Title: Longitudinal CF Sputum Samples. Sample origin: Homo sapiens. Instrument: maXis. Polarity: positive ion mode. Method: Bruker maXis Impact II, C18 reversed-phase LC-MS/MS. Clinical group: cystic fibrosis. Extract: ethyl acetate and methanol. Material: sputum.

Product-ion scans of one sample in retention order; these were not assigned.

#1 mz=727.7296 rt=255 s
727.730	352
721.721	35
591.270	39
377.146	76
330.164	159
215.137	450
188.145	114
187.143	999
120.077	33

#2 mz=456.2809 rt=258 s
443.179	108
441.227	116
414.267	116
399.752	98
399.674	124
392.172	162
390.931	121
370.203	456
356.230	124
355.227	109
354.216	109
341.093	99
336.694	122
332.258	98
331.244	167
314.206	103
310.213	149
258.126	112
257.119	214
243.152	112
242.146	141
230.159	139
229.153	999
213.093	120
201.120	247
186.083	147
173.130	252
129.098	127

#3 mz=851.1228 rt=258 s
851.117	676
849.459	706
849.132	452
848.442	399
846.903	388
846.356	403
780.850	410
776.390	460
768.682	380
766.180	532
738.430	673
738.318	410
710.302	460
709.516	479
705.166	448
701.045	376
669.657	429
655.836	369
639.355	403
634.049	388
535.226	467
531.252	429
527.273	391
471.280	999
413.236	562
363.055	410
229.150	623
215.139	916

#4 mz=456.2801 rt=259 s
443.277	55
442.259	95
440.223	48
424.256	48
422.202	52
370.205	228
353.177	106
342.239	94
339.201	44
331.235	91
315.205	44
314.210	100
311.174	75
259.178	84
257.120	203
256.140	54
243.152	86
242.149	204
240.098	94
230.155	127
229.153	999
225.129	82
224.134	55
214.151	92
201.124	140
174.132	54
173.126	272
131.114	83

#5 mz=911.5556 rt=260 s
911.553	371
908.421	44
880.121	44
684.408	283
683.405	999
666.388	140
665.406	130
655.418	150
649.387	55
648.374	51
638.380	60
598.343	68
572.367	47
572.316	50
571.329	77
570.321	238
553.311	48
552.315	131
535.284	57
483.298	88
459.288	56
442.264	189
424.254	49
370.204	79
314.199	46
257.122	117
242.148	64
229.152	128

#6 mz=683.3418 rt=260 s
683.343	406
681.383	232
681.290	90
680.314	154
594.303	88
563.803	98
520.268	111
519.255	189
518.259	271
501.250	133
500.250	88
472.285	91
455.230	101
444.752	88
441.202	117
406.174	278
405.178	999
390.198	189
388.169	325
387.165	659
301.156	113
277.118	232
263.141	420
259.106	112
242.152	125
215.136	296
166.083	154
160.091	89

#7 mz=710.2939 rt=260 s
710.289	999
708.656	98
665.378	115
623.554	104
598.219	112
597.212	429
534.214	105
430.196	92
411.124	162
387.239	93
375.174	86
301.123	99
279.172	145
277.127	95
230.114	94
229.155	179
229.113	115
216.132	98
202.085	86
201.120	105
200.143	98
185.155	89
166.063	110
132.076	99
130.063	134
129.098	121
120.079	106
84.042	91

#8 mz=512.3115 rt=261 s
510.374	450
510.249	205
509.249	195
486.258	405
426.283	299
425.286	215
412.185	255
411.241	202
408.259	202
391.157	249
370.225	215
369.213	335
347.225	212
341.186	215
337.106	203
295.179	522
285.128	255
284.122	704
243.125	230
229.156	262
226.116	263
211.139	224
203.138	999
155.081	395
120.078	197
110.071	347
102.057	335
86.093	702

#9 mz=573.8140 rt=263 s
572.269	127
570.702	93
565.336	91
545.535	90
542.279	99
523.290	103
514.253	101
465.118	88
444.202	99
439.217	139
426.220	90
424.180	98
416.248	106
415.234	115
387.225	111
385.727	98
376.228	100
369.068	102
340.261	180
263.138	999
247.142	115
231.162	87
229.155	135
228.181	87
227.171	190
199.180	200
121.079	126
120.081	267

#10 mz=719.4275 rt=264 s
719.422	487
717.411	215
656.845	137
601.106	125
600.337	141
584.072	102
571.326	637
554.303	119
543.325	187
523.355	167
473.261	132
472.258	592
459.249	176
455.225	116
444.258	126
441.286	129
360.176	175
359.173	999
358.227	130
341.220	130
324.156	103
261.156	113
246.090	516
245.131	172
243.130	131
229.152	229
229.063	104
86.093	154

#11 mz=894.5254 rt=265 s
894.526	999
891.596	62
876.506	57
774.824	58
771.862	62
763.433	72
668.385	55
667.382	182
666.376	420
648.377	158
640.105	56
639.390	76
638.385	159
605.351	55
602.290	66
553.287	119
535.282	65
525.324	73
497.313	100
496.311	98
467.298	105
439.293	59
371.222	61
365.213	69
268.165	109
229.154	262
183.150	89
115.119	55

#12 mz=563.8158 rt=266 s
563.808	439
562.264	430
559.503	277
554.804	304
553.697	297
535.178	272
449.237	583
447.156	243
426.266	259
413.226	243
408.243	520
407.227	495
397.246	815
379.228	441
351.701	711
339.194	351
312.156	999
302.165	423
284.155	283
263.148	297
254.157	490
253.169	239
233.164	245
229.152	252
205.113	279
201.122	344
173.129	628
159.088	547

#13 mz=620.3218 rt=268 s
620.319	235
590.045	106
564.306	168
554.784	137
529.304	109
516.029	117
505.265	112
503.777	127
454.253	105
443.149	110
439.254	121
407.201	129
373.236	129
356.112	119
313.154	102
303.149	175
302.150	999
279.164	122
264.144	110
245.136	159
231.176	117
229.121	152
227.175	145
207.109	611
173.089	115
171.215	116
120.081	271
99.044	105

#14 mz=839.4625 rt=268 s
839.460	999
837.345	125
835.958	191
835.397	133
833.932	103
802.824	99
763.801	109
756.481	100
742.785	174
729.747	98
726.395	165
724.303	126
723.650	108
695.302	112
694.700	102
693.771	112
691.360	111
677.836	133
637.986	136
594.033	102
548.247	102
539.279	116
535.716	116
412.282	101
383.230	116
229.152	114
223.158	108
204.103	99

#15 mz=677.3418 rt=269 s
677.338	558
675.298	181
670.105	163
669.374	144
668.846	148
668.334	165
655.115	136
638.368	135
627.829	164
612.316	151
576.802	259
564.304	386
448.227	372
418.244	131
403.195	218
350.162	207
349.148	999
331.143	565
304.133	304
303.146	136
302.165	141
229.142	172
202.083	624
184.072	165
159.087	271
157.059	216
120.078	484
101.068	185

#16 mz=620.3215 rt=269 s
620.322	326
612.320	124
587.866	79
580.647	82
564.307	523
563.245	225
503.778	107
503.264	206
425.240	76
398.212	83
397.199	130
343.190	76
342.199	170
334.172	227
330.155	87
329.154	158
303.150	100
302.149	179
251.131	76
236.114	131
235.105	697
230.074	93
227.172	154
214.115	190
208.111	115
207.112	999
159.087	102
120.080	158

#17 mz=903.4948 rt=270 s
903.496	999
901.431	45
901.383	56
898.471	52
896.191	46
893.989	48
892.413	56
853.385	59
844.464	96
843.968	45
843.636	51
843.461	69
815.720	45
797.413	69
733.878	62
683.352	74
677.367	62
633.380	82
589.341	88
588.339	207
478.268	101
477.268	230
441.270	279
413.307	49
342.198	57
281.152	47
267.132	45
214.164	55

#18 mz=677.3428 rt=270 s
677.339	758
669.333	150
668.832	236
668.332	151
620.321	98
612.299	77
611.796	177
577.305	151
576.808	78
565.316	170
564.311	415
449.217	125
448.218	418
417.244	192
350.157	156
349.148	999
332.123	134
331.141	329
321.157	157
288.201	118
247.148	89
235.106	117
219.148	117
203.087	104
202.081	592
174.085	346
157.060	90
120.079	573

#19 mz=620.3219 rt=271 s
620.318	448
614.629	154
611.860	136
565.324	150
564.326	285
564.252	168
547.214	119
528.597	112
525.799	129
521.329	110
503.276	347
417.242	120
343.174	112
340.146	120
334.173	310
263.138	119
247.146	110
244.134	163
236.110	157
235.142	168
235.108	871
229.152	146
216.148	154
208.115	211
207.112	999
198.900	120
185.161	200
159.082	141

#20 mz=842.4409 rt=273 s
842.439	999
840.365	107
833.543	71
821.948	67
811.829	81
765.996	99
760.413	169
759.889	202
746.937	69
729.166	70
723.368	91
704.876	77
703.347	77
696.362	81
680.355	73
674.858	66
635.377	87
582.823	77
498.240	65
437.202	88
405.204	64
401.235	75
389.212	137
280.173	75
279.166	158
276.132	108
165.099	141
120.078	67

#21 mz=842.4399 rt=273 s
842.436	999
840.451	28
839.450	24
800.419	23
782.416	22
761.402	38
760.907	37
760.401	121
759.898	98
754.366	26
751.894	34
751.417	31
743.376	32
704.870	25
703.844	28
681.341	30
680.326	24
663.316	32
652.346	32
615.318	32
594.321	25
576.303	44
536.293	58
459.253	23
390.214	44
389.220	127
279.171	154
276.129	175

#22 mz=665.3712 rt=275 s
665.365	41
645.343	45
601.820	33
592.347	80
591.351	216
573.333	32
540.304	31
448.750	42
442.267	54
429.289	98
428.285	295
383.228	34
332.158	32
288.152	73
282.178	32
260.195	67
235.103	31
201.121	435
199.182	33
174.129	52
173.127	999
147.112	34
136.073	50
120.078	52

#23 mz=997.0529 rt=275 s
997.046	999
994.806	93
974.672	114
962.385	93
960.448	103
952.884	71
949.154	75
922.021	191
914.555	68
903.521	113
903.440	68
890.609	85
845.408	68
829.414	63
817.638	70
808.180	65
790.375	96
788.315	70
761.900	64
641.344	79
632.843	71
630.287	90
600.295	67
499.242	72
483.283	80
459.216	83
413.278	86
240.103	70

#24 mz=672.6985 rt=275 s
672.702	75
670.538	76
667.329	83
659.856	67
654.348	143
654.015	59
637.323	135
575.300	59
541.243	68
530.294	55
457.271	80
429.249	61
361.166	59
343.158	53
307.678	54
303.193	61
303.169	72
302.169	57
302.146	57
284.157	176
264.138	70
263.139	999
202.131	73
201.128	62
173.126	60
159.114	67
120.081	81
86.095	79

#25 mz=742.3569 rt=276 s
742.355	713
739.406	145
739.359	210
734.351	308
733.850	422
732.632	155
728.698	137
723.171	255
722.954	216
722.536	189
694.275	155
677.841	182
677.342	187
605.344	177
579.256	381
564.314	738
562.250	131
480.189	407
435.171	163
417.236	138
334.124	148
333.117	205
315.111	131
288.212	152
246.086	999
154.122	137
136.075	175
104.052	148

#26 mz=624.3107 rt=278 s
622.365	48
622.031	999
613.128	44
593.488	53
576.776	49
565.838	67
558.157	50
558.022	82
529.275	46
525.262	47
501.753	47
466.752	44
459.230	46
431.205	52
429.499	44
423.711	44
414.172	65
357.160	45
302.159	53
249.101	55
248.112	161
247.143	80
247.108	768
213.159	102
187.147	83
185.162	76
136.070	49
120.079	132

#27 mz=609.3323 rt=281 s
609.332	999
586.761	87
579.314	94
571.355	111
559.795	128
554.313	94
553.325	88
548.544	95
542.800	99
538.289	100
524.589	94
501.345	107
495.754	97
475.196	90
388.217	100
356.219	89
352.702	144
337.106	157
272.105	112
244.125	94
230.158	99
215.139	111
213.161	95
201.131	94
166.079	107
120.077	112
110.069	220
87.050	88

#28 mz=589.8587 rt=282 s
555.346	131
509.271	235
442.262	630
441.280	178
440.287	301
425.237	104
418.257	128
395.187	71
379.230	129
343.223	80
342.215	253
341.216	999
326.182	84
325.183	374
313.222	167
298.178	169
297.196	132
296.195	109
280.163	119
249.161	78
231.171	136
229.115	125
228.133	545
227.178	73
212.101	560
200.137	590
167.081	97
86.093	170

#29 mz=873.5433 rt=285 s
873.531	232
871.911	290
870.552	148
869.578	129
869.525	302
866.729	111
853.469	100
761.284	94
759.311	96
739.441	84
725.433	118
708.501	108
701.125	84
688.833	108
687.561	88
671.400	84
660.413	321
659.415	999
641.414	91
625.364	112
606.802	98
561.351	85
560.351	126
510.327	104
425.242	172
421.275	97
229.151	92
215.137	157

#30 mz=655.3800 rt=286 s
622.355	246
573.329	103
572.328	308
571.326	815
555.346	112
554.298	185
543.332	201
509.269	178
473.264	170
472.259	611
459.245	109
458.243	194
444.266	183
443.270	180
442.265	999
440.284	213
427.234	111
425.236	111
379.234	99
360.175	152
359.173	966
345.157	144
341.215	143
325.185	399
246.089	640
228.133	130
213.105	107
212.101	388
